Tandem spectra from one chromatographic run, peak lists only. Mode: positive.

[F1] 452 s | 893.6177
[893.6157, 100], [889.6638, 13], [533.1865, 9], [890.6719, 8], [536.1875, 6], [534.1829, 6], [223.0567, 5], [374.2966, 4], [483.3242, 4], [891.6635, 4], [891.5472, 4], [215.1669, 4], [173.0967, 3], [135.0838, 3]

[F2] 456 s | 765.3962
[765.3971, 100], [693.3348, 7], [173.0967, 5], [374.3022, 5], [694.3349, 4], [174.0967, 4], [763.3483, 3], [708.3444, 3], [534.2338, 3], [762.4764, 3], [476.2524, 3], [763.4705, 3], [269.1153, 2], [427.1769, 2]

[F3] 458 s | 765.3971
[765.3976, 100], [693.3438, 5], [708.3651, 3], [694.3395, 2], [191.1062, 2], [192.1111, 2], [174.0985, 2], [135.0805, 2], [534.2373, 2], [494.2022, 1], [374.3081, 1], [761.4431, 1], [391.0930, 1], [269.1175, 1], [607.2643, 1], [575.2404, 1], [136.0842, 1], [709.3655, 1]

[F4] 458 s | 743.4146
[135.0801, 100], [191.1070, 91], [173.0957, 77], [475.2482, 48], [457.2367, 32], [593.3459, 31], [325.1794, 24], [476.2509, 22], [458.2405, 18], [174.0990, 17], [594.3498, 15], [741.4760, 14], [192.1124, 14], [326.1809, 10], [519.2396, 9], [136.0865, 9], [235.1313, 9], [309.2066, 8]

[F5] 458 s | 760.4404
[191.1072, 100], [173.0959, 88], [135.0805, 67], [593.3441, 55], [475.2455, 45], [457.2341, 29], [760.4373, 26], [133.0643, 25], [458.2431, 24], [476.2443, 22], [325.1826, 21], [192.1106, 19], [136.0829, 19], [725.3968, 18], [594.3488, 17], [309.2083, 17], [174.0995, 16], [147.0798, 15]

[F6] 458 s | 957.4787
[209.1169, 100], [135.0801, 58], [221.1177, 50], [325.1781, 37], [326.1819, 16], [210.1219, 13], [493.2599, 12], [790.4017, 11], [957.4722, 10], [222.1216, 9], [778.3990, 9], [777.4010, 9], [494.2653, 9], [173.0974, 9], [789.3936, 8], [147.0794, 8], [505.2533, 8], [609.3170, 6]

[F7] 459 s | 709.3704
[709.3691, 100], [135.0803, 6], [707.5784, 5], [413.1797, 4], [371.2155, 3], [467.2622, 3], [227.0841, 2], [291.1605, 2], [707.3295, 2]

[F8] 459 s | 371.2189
[371.2189, 100], [369.2080, 7], [285.0109, 6], [135.0810, 6], [239.1105, 5], [355.0668, 4]

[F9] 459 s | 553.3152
[285.1490, 100], [135.0814, 53], [551.2630, 38], [173.0954, 28], [286.1524, 27], [107.0477, 21], [309.2037, 15], [253.1485, 13], [533.2544, 13], [133.0643, 12], [551.3320, 9], [460.2223, 8], [534.2621, 7], [136.0865, 7], [149.0584, 6], [493.2112, 5], [287.1539, 5], [105.0718, 5]

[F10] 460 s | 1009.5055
[1009.5048, 100], [209.1179, 46], [173.0932, 27], [135.0796, 24], [251.1618, 22], [493.2636, 12], [253.1728, 12], [494.2682, 12], [210.1197, 11], [778.3884, 9], [1005.5413, 9], [1006.5596, 8], [252.1627, 8], [536.3974, 8], [536.2997, 7], [1004.5308, 7], [988.5203, 7], [326.1859, 7]

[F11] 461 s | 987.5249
[209.1171, 100], [135.0807, 54], [493.2573, 40], [251.1633, 37], [325.1796, 32], [210.1200, 23], [173.0952, 19], [777.3981, 19], [494.2644, 17], [535.3011, 15], [136.0850, 12], [819.4432, 12], [778.4012, 11], [252.1691, 8], [820.4445, 7], [985.4218, 7], [326.1812, 6], [536.3132, 6]

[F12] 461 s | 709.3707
[367.2391, 100], [709.3715, 33], [368.2428, 20], [172.1139, 12], [156.1388, 11], [413.1778, 8], [369.2371, 5], [707.5810, 4], [135.0813, 4], [368.3000, 4], [344.1659, 3], [349.2607, 3], [453.2108, 3], [116.0520, 3], [707.4351, 3], [269.1125, 3], [299.2265, 3], [309.1625, 2]

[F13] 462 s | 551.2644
[551.2637, 100], [285.1481, 17], [549.3699, 15], [135.0796, 14], [533.2563, 12], [461.2324, 12], [464.2168, 8], [523.2652, 8], [121.0643, 6], [173.0957, 6], [460.2349, 6], [325.1722, 6], [464.2575, 6], [532.5025, 5], [462.2450, 5], [211.1529, 5], [335.1425, 4], [524.2673, 4]

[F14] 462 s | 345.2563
[156.1389, 100], [157.1416, 20], [345.2566, 16], [285.2885, 8], [172.1165, 6], [135.0821, 5]

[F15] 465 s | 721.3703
[721.3716, 100], [135.0802, 9], [649.3148, 7], [719.3442, 5], [133.0601, 5], [173.0946, 4], [149.0569, 4], [719.4874, 3], [718.3489, 3], [325.1795, 3]

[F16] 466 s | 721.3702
[721.3690, 100], [191.1051, 9], [241.1202, 7], [664.3342, 7], [135.0829, 6], [173.0956, 6], [174.1032, 6], [188.1131, 5], [192.1100, 5], [719.3467, 5], [649.3158, 5], [136.0813, 4], [173.1322, 4], [719.3059, 4], [467.2745, 4], [476.2616, 4], [551.3146, 4], [665.3348, 3]

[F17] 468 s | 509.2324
[509.2316, 100], [239.1066, 49], [135.0802, 45], [267.1010, 34], [375.1580, 33], [285.1480, 30], [211.1104, 26], [376.1621, 13], [196.0869, 13], [221.0956, 12], [265.1812, 12], [268.1046, 10], [136.0823, 9], [249.0895, 9], [193.0994, 9], [224.0821, 9], [286.1496, 8], [240.1096, 7]

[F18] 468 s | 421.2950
[421.2926, 100], [141.0556, 35], [135.0808, 22], [251.0451, 9], [255.2336, 7]

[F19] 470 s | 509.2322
[509.2321, 100], [239.1061, 35], [375.1579, 35], [135.0804, 32], [211.1118, 29], [267.1010, 28], [196.0870, 21], [285.1528, 17], [193.1004, 16], [240.1094, 15], [265.1824, 14], [249.0920, 14], [268.1033, 12], [417.1725, 11], [224.0815, 10], [221.0958, 10], [253.1266, 9], [255.1009, 9]

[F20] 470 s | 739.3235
[383.2212, 100], [739.3257, 99], [135.0804, 82], [549.3173, 54], [227.0838, 54], [591.2708, 50], [229.0811, 34], [592.2755, 31], [550.3255, 25], [512.2252, 21], [325.1772, 20], [514.2267, 20], [513.2210, 20], [511.2250, 19], [228.0871, 18], [173.0943, 18], [735.5186, 17], [265.1800, 16]

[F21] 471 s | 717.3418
[717.3403, 100], [135.0802, 90], [149.0595, 55], [173.0963, 49], [325.1803, 38], [285.1477, 33], [433.1981, 25], [133.0652, 24], [147.0816, 22], [175.1112, 18], [283.1319, 16], [174.1017, 14], [473.2338, 14], [185.0948, 12], [136.0827, 11], [286.1510, 11], [383.2188, 11], [163.0751, 11]

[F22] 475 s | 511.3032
[511.3009, 100], [509.2227, 18], [135.0807, 17], [241.1215, 11], [509.2802, 10], [285.1438, 9], [239.1053, 8], [107.0488, 8], [209.1133, 8], [268.1082, 8], [224.0909, 8], [267.0971, 7], [375.1598, 6], [211.1084, 6], [173.0966, 6], [191.1015, 5], [121.0286, 5], [133.0641, 5]

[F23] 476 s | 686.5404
[686.5388, 100], [155.0683, 55], [669.5078, 48], [497.3540, 39], [147.0791, 36], [149.0583, 35], [383.2179, 34], [684.3629, 30], [431.2432, 29], [683.4435, 28], [315.2855, 25], [299.2175, 24], [670.5051, 24], [150.0649, 21], [173.0800, 21], [682.4417, 21], [135.0805, 20]

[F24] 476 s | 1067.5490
[1067.5477, 100], [135.0804, 12], [325.1787, 9], [209.1179, 6], [493.2543, 6], [877.4690, 5], [494.2627, 4], [778.3902, 4], [107.0487, 4], [173.0959, 4], [326.1813, 3], [879.4875, 3], [309.2061, 3], [1063.6000, 3], [210.1235, 3], [475.2415, 3], [1045.5704, 3], [267.1432, 3]

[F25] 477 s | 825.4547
[825.4545, 100], [497.3403, 17], [823.4656, 11], [498.3482, 8], [499.3431, 5], [105.0695, 5], [497.4099, 5], [241.1246, 4]

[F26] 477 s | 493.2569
[229.1793, 100], [457.3527, 85], [135.0788, 60], [303.2163, 57], [127.1475, 57], [458.3506, 51], [283.1752, 51], [163.0759, 38], [177.1088, 37], [357.1459, 34], [383.3146, 32], [117.0668, 32], [241.1236, 28], [230.1814, 27], [133.0883, 25], [493.2581, 25], [375.1509, 22], [325.1855, 21]

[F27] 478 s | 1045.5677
[209.1175, 100], [135.0805, 62], [325.1801, 39], [493.2570, 31], [309.2062, 28], [777.3979, 19], [593.3461, 18], [173.0964, 13], [1045.5651, 12], [210.1200, 11], [494.2616, 11], [877.4871, 10], [310.2081, 9], [778.4045, 9], [326.1844, 8], [594.3513, 8], [136.0842, 8], [457.2375, 7]

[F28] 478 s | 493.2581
[303.2146, 100], [457.3483, 76], [229.1811, 60], [135.0826, 45], [283.1743, 41], [493.2554, 27], [458.3523, 24], [375.1566, 23], [304.2224, 22], [383.3160, 20], [209.1199, 18], [357.1548, 17], [191.1286, 15], [121.0679, 14]

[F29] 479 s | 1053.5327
[1053.5337, 100], [209.1177, 60], [135.0804, 28], [325.1796, 23], [493.2572, 18], [210.1194, 14], [579.3071, 13], [221.1189, 13], [497.3472, 12], [505.2526, 12], [107.0529, 10], [173.0930, 9], [326.1776, 9], [136.0822, 9], [581.3295, 8], [609.3224, 7], [958.4772, 7], [222.1210, 7]

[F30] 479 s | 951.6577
[951.6611, 100], [209.1165, 34], [135.0817, 34], [325.1784, 22], [173.0980, 18], [948.7017, 15], [947.7154, 15], [493.2631, 8], [497.3453, 8], [221.1167, 7], [192.1101, 7], [789.3947, 7], [485.2845, 6], [191.1018, 6], [305.1456, 5], [157.1212, 4], [210.1203, 4], [505.2574, 4]

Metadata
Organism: Cyanobacteria
Acquired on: maXis
Study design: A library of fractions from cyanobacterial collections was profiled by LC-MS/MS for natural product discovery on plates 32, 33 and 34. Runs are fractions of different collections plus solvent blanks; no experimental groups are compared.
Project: Cyanobacteria Plate 32 33 34
